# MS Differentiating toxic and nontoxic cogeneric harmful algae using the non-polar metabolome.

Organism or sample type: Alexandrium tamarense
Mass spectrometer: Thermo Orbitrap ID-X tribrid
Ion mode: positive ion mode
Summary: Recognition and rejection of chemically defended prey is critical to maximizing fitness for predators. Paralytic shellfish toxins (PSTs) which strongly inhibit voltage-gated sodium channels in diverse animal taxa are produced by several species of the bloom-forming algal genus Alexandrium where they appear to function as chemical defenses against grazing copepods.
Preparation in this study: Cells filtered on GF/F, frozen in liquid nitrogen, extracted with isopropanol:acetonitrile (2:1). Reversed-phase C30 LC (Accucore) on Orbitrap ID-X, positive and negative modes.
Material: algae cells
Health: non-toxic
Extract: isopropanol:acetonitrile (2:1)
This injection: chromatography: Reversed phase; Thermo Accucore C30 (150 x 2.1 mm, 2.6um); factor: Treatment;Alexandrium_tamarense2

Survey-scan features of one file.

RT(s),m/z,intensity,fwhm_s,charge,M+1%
588,1047.005,3.8e6,4,1,74
588,988.927,1.5e6,4,1,72
589,967.866,3.7e6,3,1,67
589,1006.974,6.8e5,4,1,80
595,1189.098,5.7e5,3,1,92
597,990.942,1.1e6,4,1,73
597,964.927,7.5e5,4,1,63
605,922.916,9.0e5,4,1,68
611,1301.166,9.1e5,4,1,106
653,1269.234,5.9e5,5,1,99
682,464.373,8.5e5,144,-,-
682,393.297,7.6e5,87,1,28
682,498.901,7.0e5,44,1,15
682,472.436,6.0e5,129,-,-
702,301.141,1.6e6,106,-,-
704,702.864,1.0e6,7,1,12
704,634.876,1.0e6,7,1,11
704,362.926,9.8e5,8,1,7
704,838.838,7.3e5,8,-,-
704,850.786,5.5e5,3,1,50
705,922.786,5.5e5,3,1,76
705,814.619,2.1e6,3,1,56
705,800.604,1.6e6,3,1,57
705,498.901,1.2e6,7,-,-
706,430.914,1.6e6,8,-,-
706,566.889,1.1e6,7,-,-
706,770.851,9.0e5,7,-,-
706,906.826,6.1e5,7,1,16
706,974.813,5.7e5,6,-,-
706,226.951,1.9e6,8,-,-
711,800.604,1.7e6,4,1,54
712,814.619,1.1e6,4,1,52
